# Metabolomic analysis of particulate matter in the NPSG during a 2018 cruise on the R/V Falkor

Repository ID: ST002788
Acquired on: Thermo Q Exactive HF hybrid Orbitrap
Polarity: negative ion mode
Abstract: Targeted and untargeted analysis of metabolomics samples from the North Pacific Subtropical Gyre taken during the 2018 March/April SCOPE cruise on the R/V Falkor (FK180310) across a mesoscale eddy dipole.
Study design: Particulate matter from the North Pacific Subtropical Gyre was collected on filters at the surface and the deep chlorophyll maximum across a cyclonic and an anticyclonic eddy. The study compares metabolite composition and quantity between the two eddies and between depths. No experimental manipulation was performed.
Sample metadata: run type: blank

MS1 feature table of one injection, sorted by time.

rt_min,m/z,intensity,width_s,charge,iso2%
14.44,121.028,1.4e5,24,-,-
14.46,133.051,3.3e5,6,-,-
14.46,138.943,1.7e5,20,-,-
14.47,210.908,2.9e5,19,-,-
14.49,150.066,3.8e5,10,-,-
14.49,93.033,3.0e5,61,-,-
14.50,60.870,7.5e5,17,-,-
14.50,61.114,7.2e5,20,-,-
14.50,96.909,1.4e5,7,-,-
14.52,65.013,7.0e5,13,-,-
14.52,92.024,6.8e5,7,-,-
14.52,68.013,6.1e5,4,-,-
14.52,136.051,5.8e5,10,-,-
14.52,107.043,3.2e5,17,-,-
14.52,110.035,2.9e5,7,-,-
14.52,138.066,2.2e5,7,-,-
14.52,99.044,1.3e5,6,-,-
14.53,114.935,2.3e5,13,-,-
14.57,176.932,2.9e5,17,-,-
14.58,135.970,1.3e5,14,-,-
14.58,249.970,1.2e5,31,-,-
14.61,119.024,1.2e5,10,-,-
14.64,326.848,1.7e5,8,-,-
14.64,96.911,1.2e5,6,-,-
14.64,85.028,1.1e5,27,-,-
14.64,158.007,9.8e4,5,-,-
14.66,218.944,1.1e5,5,-,-
14.67,133.040,1.0e5,6,-,-
14.69,86.024,3.2e5,40,-,-
14.69,144.056,1.8e5,11,-,-
14.69,157.015,1.4e5,12,-,-
14.70,129.018,1.1e5,11,-,-
14.73,214.080,1.0e5,13,-,-
14.76,60.870,5.0e5,7,-,-
14.76,196.928,1.8e5,17,-,-
14.76,101.060,1.4e5,23,-,-
14.78,194.931,3.9e5,22,-,-
14.78,252.921,2.0e5,21,-,-
14.78,60.974,1.3e5,10,-,-
14.78,125.899,9.0e4,15,-,-
14.81,98.966,1.0e5,8,-,-
14.82,94.913,1.4e5,20,-,-
14.84,136.051,4.1e5,5,-,-
14.84,99.044,1.0e5,46,-,-
14.84,185.082,8.8e4,23,-,-
14.86,60.870,4.9e5,13,-,-
14.86,175.062,3.9e5,8,-,-
14.86,198.078,1.5e5,17,-,-
14.86,115.039,1.4e5,28,-,-
14.86,134.071,1.3e5,8,-,-
14.86,165.078,1.1e5,6,-,-
14.86,140.046,1.1e5,10,-,-
14.87,61.036,2.2e5,33,-,-
14.89,122.035,7.2e5,8,-,-
14.89,92.024,6.9e5,8,-,-
14.89,134.035,6.6e5,7,-,-
14.89,82.029,6.3e5,7,-,-
14.89,163.062,6.0e5,7,-,-
14.89,81.045,5.7e5,7,-,-
14.89,131.035,5.6e5,8,-,-
14.89,130.040,5.5e5,11,-,-
14.89,120.056,5.1e5,8,-,-
14.89,121.051,5.0e5,17,-,-
14.89,107.024,4.8e5,7,-,-
14.89,123.055,4.8e5,7,-,-
14.89,65.997,4.7e5,11,-,-
14.89,82.040,4.6e5,8,-,-
14.89,110.035,4.5e5,8,-,-
14.89,95.024,4.4e5,8,-,-
14.89,124.051,4.3e5,8,-,-
14.89,121.040,3.5e5,10,-,-
14.89,93.008,3.5e5,4,-,-
14.89,108.019,3.5e5,8,-,-
14.89,125.035,3.3e5,8,-,-
14.89,147.067,3.1e5,7,-,-
14.89,138.066,3.1e5,7,-,-
14.89,149.046,3.1e5,9,-,-
14.89,189.078,2.9e5,12,-,-
14.89,97.040,2.7e5,9,-,-
14.89,177.077,2.6e5,12,-,-
14.89,90.009,2.6e5,8,-,-
14.89,99.019,2.4e5,10,-,-
14.89,202.073,2.3e5,7,-,-
14.89,69.008,2.3e5,4,-,-
14.89,116.024,2.0e5,7,-,-
14.89,123.019,2.0e5,7,-,-
14.89,146.035,2.0e5,6,-,-
14.89,161.046,1.9e5,17,-,-
14.89,172.062,1.9e5,8,-,-
14.89,135.055,1.7e5,10,-,-
14.89,137.035,1.7e5,8,-,-
14.89,94.004,1.7e5,6,-,-
14.89,150.030,1.6e5,7,-,-
14.89,119.024,1.5e5,6,-,-
14.89,74.024,1.5e5,18,-,-
14.89,152.046,1.4e5,7,-,-
14.89,84.008,1.4e5,18,-,-
14.89,117.018,1.4e5,25,-,-
14.89,166.061,1.3e5,18,-,-
14.89,173.082,1.3e5,19,-,-
14.89,127.050,1.3e5,9,-,-
14.89,96.056,1.3e5,10,-,-
14.89,94.029,1.3e5,10,-,-
14.89,183.067,1.1e5,11,-,-
14.90,129.055,1.4e5,58,-,-
14.90,134.960,9.5e4,11,-,-
14.93,80.916,1.5e5,91,-,-
14.93,78.918,1.3e5,24,-,-
14.93,101.023,1.1e5,28,-,-
14.95,61.009,1.7e5,27,-,-
14.95,60.967,1.3e5,7,-,-
14.95,277.130,1.0e5,11,-,-
14.96,88.987,1.5e5,26,-,-
14.96,128.967,1.4e5,35,-,-
14.96,135.982,1.1e5,22,-,-
14.99,60.957,2.4e5,34,-,-
14.99,96.969,1.6e5,14,-,-
14.99,149.994,1.1e5,22,-,-
15.02,146.024,9.4e4,26,-,-
15.04,100.984,1.7e5,74,-,-
15.06,60.870,5.8e5,14,-,-
15.07,216.089,9.9e4,6,-,-
15.09,61.017,3.1e5,14,-,-
15.13,60.974,1.6e5,12,-,-
15.13,199.170,1.6e5,55,-,-
15.15,61.002,5.1e5,14,-,-
15.15,120.056,4.5e5,6,-,-
15.15,146.071,1.8e5,24,-,-
15.16,163.062,4.3e5,19,-,-
15.16,134.035,4.0e5,18,-,-
15.16,160.051,1.8e5,7,-,-
15.16,202.073,1.3e5,20,-,-
15.16,166.054,1.0e5,50,-,-
15.16,210.078,1.0e5,9,-,-
15.18,125.035,1.8e5,9,-,-
15.19,208.950,9.6e4,25,-,-
15.21,61.027,2.2e5,12,-,-
15.21,227.333,1.6e5,23,-,-
15.23,191.093,1.0e5,8,-,-
15.23,201.078,9.9e4,15,-,-
15.24,164.046,1.1e5,15,-,-
15.24,149.962,1.1e5,53,-,-
15.24,150.030,9.2e4,8,-,-
15.26,118.040,4.9e5,18,-,-
15.26,131.035,4.3e5,12,-,-
15.26,149.046,2.0e5,16,-,-
15.26,144.056,2.0e5,37,-,-
15.26,123.019,1.1e5,16,-,-
15.29,94.963,1.1e5,20,-,-
15.30,148.051,6.8e5,17,-,-
15.30,92.024,6.2e5,16,-,-
15.30,122.035,6.2e5,16,-,-
15.30,66.009,4.5e5,16,-,-
15.30,147.067,2.5e5,22,-,-
15.30,172.062,1.9e5,16,-,-
15.30,216.089,1.9e5,14,-,-
15.30,185.082,1.3e5,14,-,-
15.30,161.082,1.2e5,25,-,-
15.30,119.060,1.1e5,11,-,-
15.30,184.062,1.1e5,15,-,-
15.30,178.062,9.9e4,11,-,-
15.32,116.927,2.8e5,72,-,-
15.32,61.009,1.5e5,40,-,-
15.33,120.056,6.1e5,12,-,-
15.33,133.051,4.3e5,11,-,-
15.33,159.067,3.1e5,17,-,-
15.33,93.008,1.9e5,18,-,-
15.33,119.024,1.7e5,12,-,-
15.33,108.039,1.2e5,6,-,-
15.33,190.073,1.2e5,23,-,-
15.33,149.994,1.1e5,18,-,-
15.33,228.089,1.1e5,13,-,-
15.33,164.082,1.0e5,11,-,-
15.35,155.999,2.0e5,136,-,-
15.35,60.974,1.8e5,20,-,-
15.35,94.004,1.7e5,7,-,-
15.35,129.091,1.1e5,21,-,-
15.36,68.013,6.6e5,8,-,-
15.36,82.029,5.0e5,4,-,-
15.36,107.024,3.6e5,11,-,-
15.36,110.035,3.2e5,4,-,-
15.36,111.055,3.0e5,9,-,-
15.36,146.035,1.5e5,17,-,-
15.36,213.073,1.2e5,33,-,-
15.36,113.034,1.1e5,41,-,-
15.36,171.138,1.0e5,6,-,-
15.41,249.970,1.1e5,34,-,-
15.44,60.957,2.0e5,18,-,-
15.46,61.010,1.5e5,7,-,-
15.47,60.870,4.7e5,6,-,-
15.47,96.056,1.4e5,6,-,-
15.47,135.982,1.0e5,20,-,-
15.49,210.059,1.1e5,39,-,-
15.49,78.918,1.1e5,43,-,-
15.50,60.974,1.6e5,20,-,-
15.50,115.039,1.4e5,44,-,-
15.50,216.089,1.1e5,12,-,-
15.52,61.027,2.9e5,28,-,-
15.52,210.908,1.3e5,8,-,-
15.52,135.970,1.2e5,83,-,-
15.53,148.051,6.3e5,7,-,-
15.53,131.035,4.8e5,8,-,-
15.53,66.009,3.0e5,11,-,-
15.53,198.078,1.6e5,10,-,-
15.53,164.046,1.3e5,7,-,-
15.53,94.029,1.2e5,17,-,-
15.53,110.043,9.5e4,9,-,-
15.58,157.123,2.4e5,53,-,-
15.58,96.008,1.3e5,23,-,-
15.58,166.054,1.2e5,5,-,-
15.59,65.013,5.8e5,5,-,-
15.59,133.984,5.8e5,96,-,-
15.59,122.035,4.6e5,5,-,-
15.59,95.024,2.6e5,6,-,-
15.59,161.082,1.1e5,11,-,-
15.61,210.078,1.1e5,6,-,-
15.61,203.093,1.0e5,20,-,-
15.64,220.179,2.0e5,80,-,-
15.64,99.019,1.6e5,11,-,-
15.64,114.019,1.5e5,20,-,-
15.65,150.959,1.1e5,39,-,-
15.65,60.979,1.1e5,14,-,-
15.67,61.002,4.1e5,7,-,-
15.69,60.870,3.2e5,5,-,-
15.70,130.040,4.7e5,7,-,-
15.70,227.330,1.7e5,38,-,-
15.72,134.981,6.3e5,272,-,-
15.72,121.051,6.2e5,9,-,-
15.72,105.045,5.7e5,6,-,-
15.72,157.051,4.4e5,13,-,-
15.72,90.009,2.8e5,5,-,-
15.72,189.078,2.7e5,5,-,-
15.72,133.040,2.4e5,9,-,-
15.72,119.024,1.8e5,11,-,-
15.72,205.072,1.6e5,24,-,-
15.72,135.055,1.4e5,16,-,-
15.72,156.056,1.3e5,6,-,-
15.72,166.061,1.3e5,19,-,-
15.72,105.935,1.0e5,41,-,-
15.75,171.067,5.5e5,8,-,-
15.75,123.055,4.4e5,13,-,-
15.75,133.051,4.2e5,9,-,-
15.75,107.024,4.2e5,10,-,-
15.75,162.066,2.8e5,9,-,-
15.75,121.040,2.8e5,9,-,-
15.75,93.008,2.6e5,9,-,-
15.75,161.046,2.3e5,7,-,-
15.75,187.062,2.3e5,12,-,-
15.75,160.051,2.3e5,7,-,-
15.75,202.073,2.2e5,6,-,-
15.75,146.035,1.9e5,11,-,-
15.75,146.071,1.9e5,22,-,-
15.75,190.073,1.6e5,11,-,-
15.75,198.078,1.6e5,10,-,-
15.75,178.062,1.6e5,9,-,-
15.75,172.062,1.5e5,6,-,-
15.75,134.071,1.5e5,17,-,-
15.75,184.062,1.5e5,15,-,-
15.75,116.024,1.4e5,11,-,-
15.75,174.067,1.3e5,8,-,-
15.75,96.056,1.1e5,16,-,-
15.76,117.018,1.1e5,16,-,-
15.79,114.935,1.9e5,51,-,-
15.79,283.264,1.5e5,24,-,-
15.81,82.029,6.1e5,4,-,-
15.81,65.013,5.9e5,5,-,-
15.81,60.870,4.2e5,9,-,-
15.81,108.019,3.6e5,7,-,-
15.81,164.082,9.2e4,12,-,-
15.82,98.955,7.3e5,4,-,-
15.82,152.917,1.6e5,6,-,-
15.82,249.971,9.9e4,15,-,-
15.84,61.027,2.2e5,12,-,-
15.91,85.028,9.1e4,21,-,-
15.91,61.024,9.0e4,8,-,-
15.93,61.009,1.6e5,10,-,-
15.94,131.035,6.5e5,5,-,-
15.94,118.040,6.0e5,5,-,-
15.94,89.013,2.0e5,15,-,-
15.94,60.974,1.4e5,15,-,-
15.94,203.093,1.4e5,19,-,-
15.94,149.994,1.1e5,17,-,-
15.94,151.050,9.9e4,11,-,-
15.94,105.959,9.6e4,16,-,-
15.96,116.933,1.3e5,9,-,-
15.99,60.959,1.4e5,11,-,-
15.99,134.071,1.3e5,16,-,-
16.01,61.004,1.4e5,13,-,-
16.02,60.870,4.4e5,8,-,-
16.04,191.975,2.4e5,165,-,-
16.04,61.027,2.2e5,21,-,-
16.04,215.074,1.2e5,121,-,-
16.04,69.008,1.1e5,10,-,-
16.05,166.054,1.1e5,37,-,-
16.05,113.035,1.0e5,10,-,-
16.07,120.056,5.8e5,11,-,-
16.07,130.040,4.7e5,19,-,-
16.07,133.051,4.0e5,8,-,-
16.07,95.024,3.8e5,6,-,-
16.07,175.062,3.6e5,7,-,-
16.07,61.017,3.1e5,12,-,-
16.07,147.067,2.7e5,7,-,-
16.07,177.077,2.5e5,16,-,-
16.07,93.008,2.5e5,7,-,-
16.07,190.073,1.7e5,15,-,-
16.07,150.030,1.5e5,13,-,-
16.07,210.078,1.4e5,12,-,-
16.07,158.035,1.1e5,7,-,-
16.07,98.035,1.1e5,8,-,-
16.07,127.050,8.9e4,9,-,-
16.13,100.039,1.1e5,12,-,-
16.13,61.006,1.0e5,14,-,-
16.13,105.959,9.8e4,11,-,-
16.14,249.970,1.2e5,36,-,-
16.17,101.023,1.3e5,121,-,-
16.20,210.078,1.2e5,5,-,-
16.22,108.056,9.4e4,14,-,-
16.25,135.055,1.4e5,28,-,-
16.25,160.062,1.0e5,5,-,-
16.27,123.019,1.4e5,39,-,-
16.27,61.009,1.3e5,24,-,-
16.28,116.933,9.1e4,12,-,-
16.30,227.333,1.7e5,40,-,-
16.30,191.093,8.9e4,9,-,-
16.31,164.046,1.6e5,35,-,-
16.33,60.870,5.0e5,13,-,-
16.36,171.067,4.7e5,30,-,-
16.36,96.056,1.2e5,29,-,-
16.36,108.039,1.0e5,5,-,-
16.37,165.019,1.3e5,21,-,-
16.37,85.028,1.0e5,9,-,-
16.39,94.963,1.1e5,28,-,-
16.39,60.978,1.1e5,17,-,-
16.42,209.009,1.5e5,10,-,-
16.43,82.029,8.1e5,4,-,-
16.43,65.997,7.3e5,5,-,-
16.43,107.024,6.9e5,4,-,-
16.43,81.045,6.6e5,5,-,-
16.43,95.024,6.1e5,4,-,-
16.43,150.066,6.1e5,5,-,-
16.43,121.051,5.5e5,46,-,-
16.43,82.040,5.1e5,4,-,-
16.43,125.035,5.0e5,4,-,-
16.43,110.035,4.9e5,4,-,-
16.43,86.024,4.8e5,4,-,-
16.43,124.051,4.7e5,4,-,-
16.43,108.019,4.7e5,5,-,-
16.43,162.067,4.5e5,4,-,-
16.43,121.040,4.5e5,4,-,-
16.43,159.067,4.4e5,5,-,-
16.43,111.055,4.1e5,4,-,-
16.43,93.008,3.7e5,5,-,-
16.43,111.019,3.6e5,5,-,-
16.43,138.066,3.6e5,4,-,-
16.43,149.046,3.6e5,7,-,-
16.43,161.046,2.4e5,17,-,-
16.43,140.046,2.3e5,5,-,-
16.43,172.062,2.3e5,18,-,-
16.43,166.061,2.2e5,15,-,-
16.43,69.008,2.1e5,27,-,-
16.43,191.057,2.1e5,6,-,-
16.43,198.078,2.0e5,11,-,-
16.43,74.024,2.0e5,57,-,-
16.43,134.071,1.9e5,26,-,-
16.43,108.056,1.9e5,5,-,-
16.43,138.030,1.6e5,3,-,-
16.43,139.050,1.5e5,14,-,-
16.43,178.062,1.5e5,6,-,-
16.43,188.057,1.4e5,43,-,-
16.43,84.008,1.2e5,80,-,-
16.43,228.089,1.2e5,30,-,-
16.43,164.082,1.1e5,17,-,-
16.43,161.082,1.1e5,75,-,-
16.43,98.035,1.1e5,12,-,-
16.43,203.093,1.0e5,10,-,-
16.43,213.073,1.0e5,5,-,-
16.45,114.935,1.9e5,8,-,-
16.45,116.024,1.7e5,9,-,-
16.45,117.928,1.2e5,19,-,-
16.46,116.927,8.0e5,25,-,-
16.46,90.009,3.3e5,17,-,-
16.46,205.072,1.3e5,38,-,-
16.46,89.013,9.5e4,8,-,-
16.48,192.972,2.3e5,93,-,-
16.48,227.329,1.5e5,12,-,-
16.48,158.007,1.0e5,32,-,-
16.49,61.004,1.1e5,10,-,-
16.56,61.009,1.3e5,11,-,-
16.59,100.039,1.0e5,18,-,-
16.60,176.046,9.0e4,8,-,-
16.62,65.013,6.5e5,11,-,-
16.62,110.035,3.7e5,10,-,-
16.62,61.027,1.9e5,19,-,-
16.62,67.029,1.5e5,7,-,-
16.62,113.034,1.3e5,13,-,-
16.62,96.008,1.3e5,8,-,-
16.62,94.003,1.3e5,9,-,-
16.62,160.062,1.1e5,7,-,-
16.62,104.024,9.8e4,7,-,-
16.63,173.082,1.6e5,34,-,-
